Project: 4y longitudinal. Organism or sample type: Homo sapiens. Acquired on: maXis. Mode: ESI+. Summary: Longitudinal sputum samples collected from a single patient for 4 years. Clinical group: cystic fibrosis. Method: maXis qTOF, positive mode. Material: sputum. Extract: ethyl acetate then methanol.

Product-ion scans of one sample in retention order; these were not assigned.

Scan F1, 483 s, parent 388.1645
132.0976 47
147.1244 55
147.1450 63
149.0219 54
151.1040 38
161.1394 50
182.9461 34
184.0758 75
189.1707 47
222.9387 38
238.8831 34
242.9297 35
295.2046 38
298.9270 41
309.1954 44
309.9623 50
313.2098 70
314.2271 56
320.8909 47
331.2227 68
336.8896 54
339.8954 53
345.2129 68
346.2023 51
346.8988 44
349.2083 47
351.2343 49
356.1375 50
357.1372 54
357.1711 44
358.8958 35
363.2274 100
365.1590 61
371.8792 35
374.7786 37
386.2581 44

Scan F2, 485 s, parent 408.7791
147.1208 40
163.0148 31
184.0730 100
185.0681 25
189.0065 25
242.9173 28
254.2536 36
264.2726 33
265.2744 31
267.7567 35
281.0716 29
283.2781 30
284.8580 28
286.1425 40
286.2065 40
292.9064 40
295.1992 60
296.1943 31
297.2021 27
311.1548 32
313.2066 69
314.8483 46
322.2114 27
323.2053 28
325.3879 25
331.2168 96
333.2430 49
339.2252 37
340.2367 33
341.2139 33
343.2001 31
366.8990 27
370.9050 39
371.2194 34
371.2577 35
400.7901 27

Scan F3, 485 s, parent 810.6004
173.0771 13
175.0939 18
184.0742 100
279.1563 14
346.8543 17
389.3189 12
462.3032 14
472.3489 13
474.3667 13
526.3185 12
542.7956 15
553.2669 13
559.8045 14
577.7740 12
594.7599 18
625.4866 16
629.5542 16
667.9440 11
700.2883 12
700.6992 12
708.7032 12
716.7153 11
729.7424 24
740.5344 22
740.5832 16
747.9074 13
749.5343 13
750.5355 19
751.5039 15
764.5008 12
766.4169 20
769.6214 11
807.5779 13
808.5909 90
809.0887 16
810.6008 55

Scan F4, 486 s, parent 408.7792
134.9954 42
158.9612 52
184.0716 76
239.2447 37
248.1689 46
262.2587 38
264.2695 52
265.2711 63
266.2802 39
284.6967 37
293.9005 40
295.2004 100
299.2092 35
300.9126 41
305.1736 38
307.2981 37
310.9126 41
313.0499 34
314.2055 33
330.9038 57
331.2110 63
332.2273 41
333.2503 34
333.8427 43
339.2300 78
343.1921 60
351.2679 38
352.1861 44
352.2346 34
355.2179 52
367.2079 40
368.2421 34
370.8820 41
388.8936 41
397.0853 46
406.4369 46

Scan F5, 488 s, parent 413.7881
104.1058 31
136.9239 33
147.9815 40
150.1270 33
191.1824 31
200.9266 38
223.9561 42
224.1051 36
225.2506 32
233.1140 31
236.2421 34
241.9691 32
244.9221 37
245.9542 33
264.7560 37
313.2103 85
321.2149 40
322.2221 37
324.2473 31
324.8759 40
331.2128 42
333.2503 31
337.2067 48
339.2259 100
341.2359 42
357.2196 56
357.2433 31
359.2390 40
361.1918 33
362.2592 32
371.0353 35
381.2638 40
395.1880 36
403.8199 44
411.1073 31
412.1894 31

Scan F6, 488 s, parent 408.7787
159.0540 26
165.0889 27
175.1518 27
181.0265 22
181.0827 24
184.0744 53
251.1059 27
264.2697 49
265.2744 27
266.9041 29
278.2128 24
292.8927 27
295.1955 34
300.8846 23
304.1766 27
306.9877 24
313.2053 52
314.2200 27
317.2010 27
317.8748 23
321.2150 28
331.2157 100
332.2216 34
334.8726 31
339.2163 27
342.9992 27
344.2018 24
348.2197 26
355.2179 23
355.9121 28
358.2438 23
362.2175 24
367.2193 31
371.1581 26
405.2850 27
406.4276 23

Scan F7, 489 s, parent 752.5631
97.0983 23
121.1008 27
123.0446 23
131.0839 23
135.0024 24
147.1160 23
164.0067 43
184.0743 46
185.0779 26
187.1423 25
236.1625 23
279.2609 30
315.2828 28
333.3084 22
363.2901 59
363.8747 26
364.2571 71
365.2693 23
385.2821 24
386.2385 32
386.2718 27
389.3113 100
390.3088 75
414.8889 46
438.2879 28
452.8777 28
563.5259 23
573.4899 26
607.5197 22
611.5521 33
613.5366 23
686.8185 29
708.4860 25
749.6609 24
750.5931 24
752.5629 23

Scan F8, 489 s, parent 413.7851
140.9587 41
146.9857 38
148.1136 57
149.1288 33
150.0514 47
163.0140 47
211.0662 37
216.9765 37
222.0125 51
231.9244 32
239.9363 48
292.6837 37
295.1881 44
300.8708 34
301.2162 36
305.2408 42
306.0922 40
313.2023 32
320.1961 32
321.1584 41
324.1971 31
331.2154 48
337.2014 35
339.2219 100
340.2285 49
351.7530 48
368.8840 35
369.6757 39
371.1656 35
381.1045 39
390.1558 35
392.7822 35
395.1919 32
402.1579 43
411.3110 43
411.8622 35

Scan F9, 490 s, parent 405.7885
108.0412 28
135.0024 32
136.9239 28
138.0697 31
155.0163 31
158.9637 25
164.1085 28
178.1248 37
184.0744 53
229.1564 31
240.0319 27
250.1863 53
260.1102 31
264.2714 46
295.2009 79
313.2103 49
317.1727 28
319.1891 27
319.2318 28
328.2122 28
331.2125 100
332.8907 27
337.2028 46
337.2733 34
338.2169 28
339.2202 34
340.2251 29
344.0541 37
345.2845 28
355.1954 39
357.1936 31
361.2516 29
386.1955 34
396.3441 29
402.1778 28
402.7647 27

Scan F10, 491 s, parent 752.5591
119.0834 23
135.1264 18
146.9819 38
149.1313 23
184.0742 100
203.1756 20
221.1764 20
249.1889 21
284.2973 19
285.2948 24
301.2092 22
313.2576 21
337.2722 25
364.2576 20
364.3015 19
369.1478 23
371.2577 24
372.2756 20
380.0407 19
385.2769 36
386.2826 32
389.3067 94
390.3102 37
391.3203 25
437.9922 24
441.2336 27
471.2682 22
573.5099 22
609.5201 20
613.5564 26
624.8099 23
638.8318 20
683.3753 21
697.4727 27
703.0402 19
709.5232 37

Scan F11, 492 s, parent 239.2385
95.0830 13
97.9907 36
117.9308 36
125.9871 37
133.0440 27
134.9429 100
152.9526 61
154.9098 26
158.9511 24
170.0533 18
170.0845 48
183.0942 23
197.0776 31

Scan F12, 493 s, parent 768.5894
123.0380 5
146.9837 9
164.0081 16
184.0759 100
185.0730 7
185.1006 5
204.1811 5
409.3015 4
441.2261 4
467.8785 5
474.2930 4
499.1653 7
561.5198 4
562.5295 4
563.5187 8
563.5506 5
564.5396 7
585.5015 4
609.8078 4
627.5237 5
627.5619 4
628.5764 4
629.6796 4
630.4340 4
636.7510 4
680.7141 4
683.5417 5
706.5167 4
707.5104 7
708.5161 5
709.5184 28
710.5195 13
710.6224 4
725.5167 5
766.5757 9
768.5983 14

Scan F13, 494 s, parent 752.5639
111.1161 22
126.1033 19
151.1456 17
164.0141 22
184.0728 43
186.1662 19
221.1593 19
247.2543 20
280.2726 17
297.1267 16
305.2918 19
338.2682 18
356.9266 17
363.2953 21
387.2483 17
389.3090 100
390.3041 51
418.3010 20
442.3304 20
482.9050 16
532.7621 17
551.5056 17
554.3743 18
573.4881 17
602.8392 25
611.5537 20
622.7968 18
677.8146 16
688.7654 20
695.5302 16
707.5116 21
708.4951 17
711.5352 22
730.6082 17
749.5466 17
752.5598 38

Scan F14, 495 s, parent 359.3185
95.0868 100
97.1022 26
101.0541 28
109.0990 31
114.9991 27
123.1196 32
124.1154 30
125.0951 12
185.0870 35
201.1806 33
202.9261 25
229.1142 31
230.0671 23
247.2449 31
252.8909 25
254.9173 25
255.7728 24
269.9267 25
270.8823 27
277.1880 22
285.2813 12
286.2806 22
295.1950 25
313.2053 26
328.9229 19
332.2338 23
341.3021 10
343.1945 5

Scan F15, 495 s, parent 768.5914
146.9849 7
164.0125 7
182.0240 8
184.0755 100
206.0538 6
220.1689 7
226.9543 12
240.9207 7
264.1864 6
265.2582 6
278.0833 8
298.8960 6
306.1792 7
321.2226 6
339.2316 7
381.3104 8
413.2679 23
413.2941 8
414.2729 6
422.2914 8
462.3545 6
474.3797 9
561.5104 10
583.5095 6
584.5099 6
585.5449 9
628.5422 6
707.4970 11
708.4888 7
709.5110 25
710.5250 21
711.5132 7
711.5641 6
723.5067 6
766.5789 16
768.5832 25

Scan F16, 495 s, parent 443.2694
124.0422 11
137.0543 12
140.9587 9
158.9938 10
169.0246 10
179.0717 12
180.9569 10
196.9826 9
215.1423 8
237.1330 10
240.0226 9
245.0374 9
260.0909 8
264.2640 11
285.1402 10
307.1830 11
307.2283 9
321.2140 16
323.2284 55
323.2697 8
324.2328 26
331.2116 8
339.2231 9
339.8477 9
341.2028 11
341.2416 100
341.3646 9
342.2387 29
343.2001 9
353.0868 11
359.2513 52
362.8542 8
363.2523 10
370.1924 9
376.6612 10
385.0426 10

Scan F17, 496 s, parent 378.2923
109.1024 11
111.1180 6
112.0282 100
113.0249 6
114.0222 8
121.0363 7
131.0029 26
149.0115 10
155.0114 6
167.0690 6
190.0010 6
191.0421 6
223.0508 55
224.0555 9
225.0492 7
237.1055 8
245.1591 50
246.1745 13
249.2612 12
275.1969 7
285.2868 6
313.2097 8
313.8215 6
316.9282 6
323.2260 16
331.9255 6
341.2397 27
341.3073 10
342.2455 9
342.3029 5
343.2572 8
359.2515 23
360.2450 6
363.2571 6
376.3254 6
378.2920 9

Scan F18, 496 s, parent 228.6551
97.9907 21
105.0318 29
120.0889 28
131.0017 62
133.1060 24
149.0137 100
160.1125 35
167.0227 32
184.0947 31
196.9211 38
221.0794 33

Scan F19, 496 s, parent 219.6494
84.0928 13
92.0530 5
95.0830 9
97.0081 13
98.9764 21
107.0814 20
109.1029 18
112.9900 15
116.9322 17
121.0876 16
131.0022 100
132.0084 18
133.0164 12
133.0371 14
134.9446 14
149.0136 62
167.1590 7
168.0247 11
176.9369 11
200.1826 8
200.9351 10
218.1066 18

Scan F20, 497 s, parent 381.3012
98.0222 57
112.0298 27
131.0051 73
132.0061 36
144.0400 36
149.0122 40
175.9482 36
198.0482 39
198.9202 38
201.0940 41
214.2674 31
223.0992 34
224.8923 46
244.0322 46
250.0725 41
257.1337 31
265.2323 27
270.1556 31
277.0621 33
295.1964 39
296.8866 30
313.2119 55
314.2085 34
314.2280 34
316.9069 32
321.2166 61
323.2287 81
327.2286 31
331.2225 33
339.2233 93
341.2381 57
342.1372 29
343.2482 38
344.2277 31
359.2493 65
360.2544 100

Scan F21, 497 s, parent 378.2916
97.0277 31
109.1008 24
112.0284 97
118.9227 23
121.0317 31
131.0030 23
149.0122 28
175.1176 30
195.0655 29
203.1785 29
223.0488 54
227.0913 34
245.1607 100
267.2718 25
270.1851 29
273.9569 21
280.8848 28
281.1417 20
294.9352 19
298.9029 23
301.1229 19
307.2388 28
312.9163 40
313.2260 23
323.2296 38
331.2176 55
339.2240 46
341.2359 35
341.3019 20
351.1486 28
355.1911 23
357.2275 45
359.2498 47
360.2484 26
363.1727 30
376.3285 23

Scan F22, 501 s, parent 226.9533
97.0983 32
100.9721 34
100.9881 35
111.1161 29
112.9906 57
123.0821 36
129.9675 29
131.0007 100
143.9973 40
149.0146 29
178.9865 28
183.0888 29
184.1055 34
185.0518 21
190.0312 28
199.1336 66
208.1187 23
225.1341 28

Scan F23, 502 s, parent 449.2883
90.9754 33
112.0305 24
129.0729 20
137.0226 29
161.0532 19
162.1360 26
180.9569 15
189.1351 15
246.1290 21
251.1311 19
257.1560 19
313.1309 14
316.0749 15
327.2070 24
329.2433 16
330.2452 13
341.2469 21
342.2329 13
345.2217 16
360.2997 15
381.3012 100
381.3303 20
382.3046 46
384.2970 18
384.6756 6
394.2627 18
413.1638 10
415.1686 17
446.2653 17
447.2875 20

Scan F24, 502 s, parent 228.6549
112.9905 41
115.0033 47
131.0041 100
149.0123 45
149.0272 35
151.0110 40
162.9429 31
167.0252 33
167.0715 41
176.9872 40
184.1109 44
185.0356 44
185.1124 37
227.1543 40

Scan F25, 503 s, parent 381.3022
104.0246 25
112.0299 61
113.0313 25
121.0351 24
121.0679 31
131.0022 76
132.0038 37
149.0133 61
151.0232 18
163.0267 25
167.0278 25
193.0859 22
209.0788 24
223.0553 40
224.0496 19
225.0568 20
237.1147 20
251.8349 20
265.1415 22
267.0374 18
279.1563 24
287.1500 19
323.2278 37
324.2314 33
326.2070 21
327.2168 26
341.2393 100
342.2445 39
343.2425 24
344.2498 20
345.2401 27
350.1349 20
359.2483 38
360.2491 47
361.2485 28
363.2296 21

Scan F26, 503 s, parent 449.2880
90.9792 9
154.1281 24
165.0659 21
192.0751 11
197.0720 20
207.1093 14
210.9332 15
260.0717 12
264.2673 10
283.1140 14
323.2303 16
324.2294 15
326.2429 19
327.2289 20
329.2416 66
341.2319 15
342.2587 16
345.2407 21
346.2319 17
360.2468 17
361.2599 19
363.2448 15
378.0452 8
380.3473 8
381.2981 100
382.3060 14
383.3106 16
385.2300 8
400.2723 15
415.2741 13
419.2622 26
429.2891 23
446.3452 16
447.2581 14
447.3040 17
447.3422 11

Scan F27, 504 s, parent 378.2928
103.0243 8
112.0283 55
113.0334 8
114.0215 12
123.1160 14
131.0032 50
132.0107 14
141.1644 7
149.0149 10
205.0363 10
208.1417 8
223.0504 53
223.1170 8
225.0445 10
226.1523 18
245.1591 100
245.2929 8
247.1542 7
254.1656 18
264.2737 7
267.2740 8
282.0701 7
285.2717 15
311.2074 9
315.1061 8
321.3974 7
323.2266 11
324.2325 10
335.2552 9
341.2395 68
341.3067 19
342.6565 8
359.2461 58
360.3337 8
367.2498 9
378.2911 15

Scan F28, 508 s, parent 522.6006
170.9733 10
216.9912 11
231.1521 11
232.1275 9
235.1299 8
270.3085 10
286.2974 11
292.9016 6
295.1471 9
297.1267 7
316.2129 9
318.8763 10
319.2246 10
321.2119 7
324.8784 9
328.1545 7
328.9445 8
335.1531 10
346.8766 10
370.8824 8
377.1441 8
388.8478 9
392.8690 7
408.8385 7
422.8662 7
443.2056 10
476.8363 10
478.3344 10
478.3673 8
482.8131 9
484.0296 12
490.2935 11
497.2144 10
505.3508 8
519.3469 8
522.5992 100

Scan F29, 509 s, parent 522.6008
167.2002 4
184.0731 6
194.9321 6
252.2678 5
270.3225 7
271.3214 6
272.9268 8
319.9825 7
322.2114 5
324.8676 4
324.8927 4
328.9193 6
339.2206 7
339.2902 7
345.1440 6
354.9291 6
356.0736 4
358.8882 5
393.1768 7
406.7126 8
417.4182 8
419.2622 7
421.2491 5
432.8427 6
433.7292 9
440.8290 4
454.3146 5
456.8633 5
458.1191 6
461.2383 5
464.3637 4
490.7916 4
506.3579 6
518.7257 4
520.3134 6
522.6008 100

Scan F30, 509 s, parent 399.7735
87.0995 43
95.0830 39
135.0057 43
163.0165 39
194.9321 34
256.1740 57
258.0440 36
262.9240 63
264.2640 61
270.1687 40
271.1837 36
278.9203 41
295.0616 37
295.1971 41
296.2046 32
304.8886 35
313.2071 70
320.8624 40
321.2067 41
324.0251 42
331.2139 54
332.2447 34
335.9333 41
337.2133 32
338.2169 34
339.2201 74
340.2257 32
353.2439 69
357.2271 62
359.2408 34
368.2421 43
375.2643 34
378.2890 39
388.2868 37
388.7850 41
397.2963 100
